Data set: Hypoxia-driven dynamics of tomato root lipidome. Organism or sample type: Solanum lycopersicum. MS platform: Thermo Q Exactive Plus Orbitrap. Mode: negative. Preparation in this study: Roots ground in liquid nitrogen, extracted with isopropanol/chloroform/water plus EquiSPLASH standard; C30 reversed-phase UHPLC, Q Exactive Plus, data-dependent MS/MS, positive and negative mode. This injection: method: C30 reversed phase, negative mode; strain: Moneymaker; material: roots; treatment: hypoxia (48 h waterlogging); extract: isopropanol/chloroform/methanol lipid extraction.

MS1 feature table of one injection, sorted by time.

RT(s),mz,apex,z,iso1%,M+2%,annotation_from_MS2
224,134.893,1.5e6,-,-,-,
236,303.899,1.3e6,1,24,-,
240,133.922,9.2e5,-,-,-,
245,133.922,9.6e5,-,-,-,
247,113.925,1.4e6,-,-,-,
247,134.894,1.2e6,-,-,-,
248,100.932,6.8e6,-,-,-,
250,114.933,7.5e5,-,-,-,
258,100.932,6.7e6,-,-,-,
259,422.141,1.8e6,1,27,4,
259,118.923,1.4e6,-,-,-,
259,113.925,1.4e6,-,-,-,
259,377.143,1.1e6,1,21,-,
263,271.228,1.5e6,1,17,-,
263,149.936,1.3e6,-,-,-,
274,100.932,6.2e6,-,-,-,
274,118.923,1.5e6,-,-,-,
275,101.932,7.1e5,-,-,-,
280,133.922,9.4e5,-,-,-,
285,133.922,9.3e5,-,-,-,
291,199.850,1.8e6,-,-,-,
310,100.932,6.4e6,-,-,-,
310,133.922,1.0e6,-,-,-,
312,118.923,1.7e6,-,-,-,
315,114.933,7.6e5,-,-,-,
317,112.984,1.8e7,-,-,-,
320,160.973,9.2e5,1,3,-,
322,165.978,8.3e5,-,-,-,
327,134.893,1.3e6,-,-,-,
330,117.918,8.9e5,-,-,-,
331,100.932,7.3e6,-,-,-,
331,258.901,4.8e6,-,-,-,
331,200.858,2.5e6,-,-,-,
331,134.893,1.9e6,-,-,-,
331,259.901,1.0e6,-,-,-,
333,158.974,3.6e7,1,3,3,
333,115.919,3.1e7,-,-,-,
333,159.975,4.3e6,1,9,1,
333,156.980,1.8e6,1,4,12,
333,133.922,1.2e6,-,-,-,
333,101.932,9.9e5,-,-,-,
334,379.158,3.2e6,1,20,3,
334,424.156,2.6e6,1,30,5,
334,279.233,1.1e6,1,19,-,
341,117.918,8.7e5,-,-,-,
342,114.933,7.0e5,-,-,-,
347,116.927,1.5e7,1,0,11,
347,100.932,6.9e6,-,-,-,
347,114.933,7.8e5,-,-,-,
348,113.925,1.5e6,-,-,-,
348,133.922,1.0e6,-,-,-,
353,149.936,1.2e6,-,-,-,
353,114.933,7.4e5,-,-,-,
358,113.925,1.3e6,-,-,-,
371,100.932,6.2e6,-,-,-,
375,113.925,1.3e6,-,-,-,
376,133.922,1.0e6,-,-,-,
383,118.923,1.6e6,-,-,-,
383,114.933,7.6e5,-,-,-,
384,417.876,8.2e5,-,-,-,
395,133.922,9.6e5,-,-,-,
408,158.974,3.8e7,1,3,3,
408,159.975,4.4e6,1,9,1,
408,400.156,2.4e6,1,26,3,
409,355.158,3.9e6,1,18,2,
409,156.980,1.9e6,-,-,-,
409,133.922,9.0e5,-,-,-,
409,339.233,7.4e5,1,27,4,
413,100.932,6.7e6,-,-,-,
417,100.932,6.9e6,-,-,-,
417,133.922,1.1e6,-,-,-,
421,499.364,9.5e5,-,-,-,C28H51O7-
427,426.172,1.3e6,1,29,-,
427,381.174,1.3e6,1,23,-,
429,100.932,6.8e6,-,-,-,
432,134.893,1.1e6,-,-,-,
432,133.922,9.6e5,-,-,-,
435,118.923,1.5e6,-,-,-,
435,101.933,7.4e5,-,-,-,
439,118.923,1.6e6,-,-,-,
441,144.922,1.8e7,-,-,-,
441,116.927,1.4e7,-,-,-,
441,212.910,2.8e6,-,-,-,
449,112.984,2.2e7,-,-,-,
449,100.932,7.2e6,-,-,-,
451,114.933,8.0e5,-,-,-,
454,118.923,1.2e6,-,-,-,
455,113.925,1.5e6,-,-,-,
455,133.922,1.1e6,-,-,-,
455,117.918,9.6e5,-,-,-,
455,101.932,9.5e5,-,-,-,
457,149.936,1.1e6,-,-,-,
457,369.174,9.3e5,1,19,-,
457,414.172,8.2e5,1,27,-,
458,100.932,7.1e6,-,-,-,
458,134.893,1.3e6,-,-,-,
458,165.978,7.8e5,-,-,-,
473,134.893,9.4e5,-,-,-,
484,118.923,1.5e6,-,-,-,
484,133.922,9.9e5,-,-,-,
492,133.922,1.0e6,-,-,-,
497,149.936,1.1e6,-,-,-,
498,118.923,1.4e6,-,-,-,
500,112.984,1.7e7,-,-,-,
513,117.935,1.5e6,-,-,-,
513,113.925,1.4e6,-,-,-,
513,133.922,9.3e5,-,-,-,
513,134.894,9.2e5,-,-,-,
514,100.932,6.6e6,-,-,-,
520,669.459,9.7e5,1,41,11,
528,113.925,1.3e6,-,-,-,
532,112.984,2.2e7,-,-,-,
533,100.932,6.3e6,-,-,-,
533,118.923,1.0e6,-,-,-,
535,134.893,1.2e6,-,-,-,
536,113.925,1.3e6,-,-,-,
538,100.932,6.4e6,-,-,-,
538,133.922,1.1e6,-,-,-,
538,114.933,8.1e5,-,-,-,
538,383.190,7.3e5,1,21,-,
540,158.974,2.9e7,-,-,-,
540,160.973,8.6e5,1,4,-,
544,113.925,1.2e6,-,-,-,
544,133.922,1.0e6,-,-,-,
563,794.498,1.8e6,1,46,12,PC 34:6; C42H72NO8P [M+HCOO]-
565,736.493,9.9e5,1,43,12,C41H72NO8P [M-H]-
567,536.372,3.8e6,1,27,5,LPE 22:0; C27H56NO7P [M-H]-
570,409.311,5.5e6,1,31,5,
579,113.925,1.3e6,-,-,-,
579,118.923,1.2e6,-,-,-,
581,100.932,6.5e6,-,-,-,
581,133.922,9.7e5,-,-,-,
583,706.446,9.9e5,1,44,11,PE 34:6; C39H66NO8P [M-H]-
586,114.933,7.5e5,-,-,-,
587,133.922,9.9e5,-,-,-,
587,101.932,8.9e5,-,-,-,
587,165.978,7.7e5,-,-,-,
592,113.925,1.3e6,-,-,-,
597,117.918,8.3e5,-,-,-,
600,116.927,1.5e7,1,0,8,
600,113.925,1.4e6,-,-,-,
605,112.984,2.3e7,-,-,-,
614,822.530,5.8e6,1,49,14,PC 36:6; C44H76NO8P [M+HCOO]-
618,855.503,1.1e6,1,46,17,PI 36:5; C45H77O13P [M-H]-
619,981.580,2.3e6,1,60,19,
619,133.922,8.6e5,-,-,-,
621,100.932,5.3e6,-,-,-,
624,738.509,2.0e6,1,40,10,
627,550.388,1.1e6,1,28,8,LPE 23:0; C28H58NO7P [M-H]-
627,134.893,9.0e5,-,-,-,
634,112.984,2.3e7,-,-,-,
634,100.932,6.3e6,-,-,-,
635,118.923,9.7e5,-,-,-,
638,734.477,4.0e6,1,46,11,PE 36:6; C41H70NO8P [M-H]-
638,355.322,2.5e6,1,21,4,
638,133.922,9.3e5,-,-,-,
645,100.932,6.7e6,-,-,-,
646,258.901,2.9e6,-,-,-,
646,113.925,1.3e6,-,-,-,
648,112.984,2.1e7,-,-,-,
648,118.923,1.2e6,-,-,-,
648,199.850,7.4e5,1,22,-,
650,149.936,1.0e6,-,-,-,
658,117.935,1.7e6,-,-,-,
658,114.933,7.6e5,-,-,-,
659,133.922,9.5e5,-,-,-,
659,798.530,9.2e5,1,47,15,
662,100.932,6.6e6,-,-,-,
664,200.858,1.7e6,-,-,-,
664,113.925,1.3e6,-,-,-,
664,117.918,8.0e5,-,-,-,
681,786.530,9.3e5,1,40,-,
683,824.545,1.7e7,1,50,14,PC 36:5; C44H78NO8P [M+HCOO]-
685,831.503,4.6e6,1,46,13,PI 34:3; C43H77O13P [M-H]-
686,857.519,9.8e5,1,49,15,
686,877.216,7.6e5,1,89,75,
688,819.528,3.0e6,1,46,15,
689,983.595,8.4e5,1,66,20,
693,693.450,1.8e6,1,41,11,PA 36:5; C39H67O8P [M-H]-
694,564.404,2.6e6,1,33,7,
694,808.514,1.9e6,1,47,13,
696,100.932,5.1e6,-,-,-,
696,258.901,1.6e6,-,-,-,
696,212.910,1.3e6,-,-,-,
696,113.925,1.0e6,-,-,-,
696,133.922,7.4e5,-,-,-,
710,736.493,1.5e7,1,45,12,PE 36:5; C41H72NO8P [M-H]-
715,743.487,2.1e6,1,42,13,PG 34:3; C40H73O10P [M-H]-
717,339.233,1.3e6,1,27,4,
717,766.503,9.5e5,1,47,12,
718,101.932,8.6e5,1,8,5,
721,115.919,2.8e7,-,-,-,
721,116.927,1.5e7,-,-,-,
721,132.922,8.8e6,-,-,-,
721,100.932,6.7e6,-,-,-,
721,116.920,3.1e6,-,-,-,
721,156.980,1.7e6,1,4,8,
721,113.925,1.4e6,-,-,-,
721,133.922,9.5e5,-,-,-,
723,117.935,1.6e6,-,-,-,
723,160.973,9.9e5,1,5,-,
723,117.918,8.6e5,-,-,-,
723,780.519,7.3e5,1,54,15,
726,845.519,1.8e6,1,47,13,PI 35:3; C44H79O13P [M-H]-
728,158.974,3.3e7,1,3,-,
728,758.543,1.8e7,1,47,13,C41H76NO11-
728,159.975,4.0e6,-,-,-,
728,872.520,3.9e6,1,67,22,
728,712.535,1.2e6,1,43,10,
728,826.530,8.8e5,1,50,13,
734,142.928,7.9e5,-,-,-,
734,686.477,7.5e5,1,44,10,
736,118.925,1.1e6,1,5,-,
736,149.936,9.9e5,-,-,-,
739,116.927,1.5e7,-,-,-,
739,144.922,1.5e7,1,1,1,
739,100.932,6.9e6,-,-,-,
739,258.901,3.0e6,-,-,-,
739,212.910,2.4e6,-,-,-,
739,117.927,1.7e6,-,-,-,
739,145.923,1.7e6,1,10,-,
739,200.858,1.7e6,-,-,-,
739,113.925,1.3e6,-,-,-,
739,118.923,1.1e6,-,-,-,
739,133.922,9.7e5,-,-,-,
739,134.893,8.0e5,-,-,-,
739,114.933,7.8e5,-,-,-,
741,112.984,2.6e7,1,2,-,
744,575.435,8.5e5,1,34,6,
757,788.545,1.3e6,1,42,-,PC 33:2; C41H78NO8P [M+HCOO]-
759,826.561,1.8e7,1,50,14,
759,833.519,6.9e6,1,47,13,PI 34:2; C43H79O13P [M-H]-
760,800.545,6.9e6,1,49,13,PC 34:3; C42H78NO8P [M+HCOO]-
761,116.920,8.6e5,-,-,-,
765,821.543,1.5e6,1,49,15,
767,810.530,2.6e6,1,49,15,C44H78NO10P [M-H]-
769,695.466,1.9e6,1,39,11,PA 36:4; C39H69O8P [M-H]-
769,784.514,1.1e6,1,47,14,
769,669.451,9.2e5,1,45,10,PA 34:3; C37H67O8P [M-H]-
772,772.559,3.2e6,1,45,12,C42H78NO11-
773,886.536,7.8e5,1,57,21,
778,383.353,4.6e6,1,26,3,
778,212.910,7.5e5,-,-,-,
778,258.901,7.4e5,-,-,-,
781,951.235,8.8e5,1,81,70,
791,738.509,2.0e7,1,44,11,PE 36:4; C41H74NO8P [M-H]-
791,745.503,4.3e6,1,44,11,PG 34:2; C40H75O10P [M-H]-
792,712.493,7.6e6,1,43,11,PE 34:3; C39H72NO8P [M-H]-
794,742.503,6.9e5,1,43,14,
796,782.638,1.6e6,1,40,13,
797,100.932,3.1e6,-,-,-,
797,753.542,8.4e5,1,50,8,
799,756.519,6.9e5,1,45,12,
802,840.576,1.4e6,1,49,15,
804,847.534,3.7e6,1,47,15,PI 35:2; C44H81O13P [M-H]-
805,814.561,4.4e6,1,45,13,PC 35:3; C43H80NO8P [M+HCOO]-
808,700.493,1.3e6,1,43,10,PE 33:2; C38H72NO8P [M-H]-
812,112.984,2.4e7,-,-,-,
816,740.547,4.3e6,1,41,10,
820,159.975,2.7e6,1,9,1,
820,113.925,1.1e6,-,-,-,
820,159.978,7.9e5,-,-,-,
820,160.973,7.8e5,1,5,-,
820,101.932,7.1e5,-,-,-,
821,100.932,5.4e6,-,-,-,
821,116.920,2.4e6,-,-,-,
823,115.919,2.2e7,1,0,6,
823,212.910,1.7e6,-,-,-,
823,117.935,1.4e6,-,-,-,
823,156.980,1.2e6,-,-,-,
823,118.925,8.5e5,-,-,-,
824,116.927,1.2e7,-,-,-,
824,144.922,1.1e7,1,1,1,
824,132.922,6.9e6,-,-,-,
824,258.901,2.0e6,-,-,-,
824,145.923,1.3e6,1,10,-,
824,200.858,1.1e6,-,-,-,
826,759.519,1.4e6,1,47,14,PG 35:2; C41H77O10P [M-H]-
826,118.923,7.3e5,-,-,-,
828,112.984,2.5e7,-,-,-,
828,752.524,7.2e5,1,45,11,PE 37:4; C42H76NO8P [M-H]-
829,726.509,1.5e6,1,45,13,C40H74NO8P [M-H]-
841,802.561,1.9e7,1,46,13,
845,688.492,1.0e6,1,35,8,
847,786.530,2.3e6,1,49,12,
847,823.558,1.7e6,1,47,15,
848,961.611,1.5e6,1,53,18,
851,672.470,7.9e5,-,-,-,
854,828.577,4.4e6,1,49,14,
856,575.539,1.6e7,1,37,8,
856,643.526,2.6e6,1,38,9,
856,159.975,1.5e6,-,-,-,
856,574.533,9.7e5,-,-,-,
857,689.517,2.4e6,1,50,14,
859,671.466,1.8e6,-,-,-,PA 34:2; C37H69O8P [M-H]-
861,145.923,8.3e5,1,9,2,
862,112.984,2.3e7,-,-,-,
862,115.919,1.4e7,-,-,-,
862,212.910,9.2e5,-,-,-,
862,113.925,7.0e5,-,-,-,
864,797.605,1.4e6,1,45,13,
870,721.503,8.1e5,1,43,-,PG 32:0; C38H75O10P [M-H]-
876,714.508,2.5e7,1,45,11,PE 34:2; C39H74NO8P [M-H]-
883,112.984,1.8e7,-,-,-,
883,740.524,1.6e6,1,47,12,PE 36:3; C41H76NO8P [M-H]-
888,816.576,7.3e6,1,49,13,PC 35:2; C43H82NO8P [M+HCOO]-
894,828.577,1.5e6,1,49,16,
899,842.592,1.2e6,1,52,15,
903,709.552,3.0e6,1,43,10,
904,100.932,4.3e6,-,-,-,
911,100.932,5.4e6,-,-,-,
911,258.901,1.8e6,-,-,-,
911,113.925,1.0e6,-,-,-,
911,200.858,9.9e5,-,-,-,
911,133.922,7.7e5,-,-,-,
911,118.923,7.6e5,-,-,-,
914,735.519,9.1e5,1,44,14,PG 33:0; C39H77O10P [M-H]-
922,728.524,9.7e6,1,45,12,PE 35:2; C40H76NO8P [M-H]-
928,100.932,4.9e6,-,-,-,
928,740.524,1.6e6,1,46,10,PE 36:3; C41H76NO8P [M-H]-
935,411.385,9.0e5,1,30,7,
940,804.577,3.3e6,1,47,13,
949,100.932,5.3e6,-,-,-,
949,118.925,7.8e5,-,-,-,
951,113.925,1.0e6,-,-,-,
952,433.369,1.2e7,1,30,5,C28H49O3-
954,547.362,2.2e6,1,32,6,
954,593.352,1.1e6,1,46,11,
956,830.592,1.1e6,1,50,14,PC 36:2; C44H84NO8P [M+HCOO]-
957,133.922,7.9e5,-,-,-,
964,200.858,1.2e6,-,-,-,
965,144.922,1.2e7,1,1,-,
965,212.910,2.4e6,-,-,-,
965,258.901,2.4e6,-,-,-,
965,145.923,1.5e6,-,-,-,
965,118.923,1.1e6,-,-,-,
965,133.922,9.0e5,-,-,-,
967,100.932,5.8e6,-,-,-,
973,716.524,1.3e6,1,44,12,PE 34:1; C39H76NO8P [M-H]-
976,742.540,9.1e5,1,48,12,
980,830.592,5.1e6,1,50,14,PC 36:2; C44H84NO8P [M+HCOO]-
982,584.526,1.1e6,1,37,9,
987,818.592,1.8e6,1,42,13,
998,100.932,5.5e6,-,-,-,
1000,258.901,3.0e6,-,-,-,
1000,200.858,1.7e6,-,-,-,
1000,134.893,9.5e5,-,-,-,
1001,118.923,9.8e5,-,-,-,
1001,133.922,8.4e5,-,-,-,
1003,100.932,5.8e6,-,-,-,
1003,114.933,6.9e5,-,-,-,
1008,118.923,1.0e6,-,-,-,
1014,742.540,5.3e6,1,47,12,
1024,730.540,7.6e5,1,46,11,PE 35:1; C40H78NO8P [M-H]-
1025,113.925,1.2e6,-,-,-,
1033,100.932,6.1e6,1,0,-,
1041,118.923,1.2e6,-,-,-,
1043,113.925,1.3e6,-,-,-,
1043,133.922,9.9e5,-,-,-,
1045,114.933,7.6e5,-,-,-,
1053,100.932,6.6e6,-,-,-,
1053,212.910,3.6e6,-,-,-,
1053,117.918,7.9e5,-,-,-,
1057,118.923,1.3e6,-,-,-,
1060,114.933,7.6e5,-,-,-,
1067,101.932,8.4e5,-,-,-,
1067,114.933,7.1e5,-,-,-,
1068,768.555,8.1e5,1,55,15,PE 38:3; C43H80NO8P [M-H]-
1076,133.922,8.8e5,-,-,-,
1081,832.608,6.9e5,1,45,14,
1083,114.933,7.1e5,-,-,-,
1086,100.932,6.0e6,-,-,-,
1088,134.893,1.0e6,-,-,-,
1092,134.893,1.4e6,-,-,-,
1094,937.534,7.3e5,1,71,34,
1096,158.974,2.6e7,-,-,-,
1097,156.980,1.3e6,-,-,-,
1099,133.922,9.4e5,1,13,-,
1099,860.647,8.1e5,1,54,-,C47H90NO12-
1099,101.932,7.0e5,-,-,-,
1103,113.925,1.2e6,-,-,-,
1105,118.923,1.3e6,-,-,-,
1107,114.933,8.1e5,-,-,-,
1108,100.932,6.7e6,-,-,-,
1110,117.935,1.8e6,-,-,-,
1110,118.923,1.4e6,-,-,-,
1110,133.922,1.0e6,-,-,-,
1113,461.400,7.9e5,1,33,5,C30H53O3-
1121,112.984,3.1e7,-,-,-,
1121,858.623,8.1e5,1,57,24,PC 38:2; C46H88NO8P [M+HCOO]-
1132,118.923,1.3e6,-,-,-,
1134,113.925,1.2e6,-,-,-,
1134,133.922,9.3e5,-,-,-,
1135,134.893,9.9e5,-,-,-,
1137,651.536,2.9e6,1,50,14,
1150,113.925,1.1e6,-,-,-,
1153,113.925,1.1e6,-,-,-,
1156,770.571,2.6e6,1,48,13,
1158,101.932,7.5e5,-,-,-,
1159,114.933,7.0e5,-,-,-,
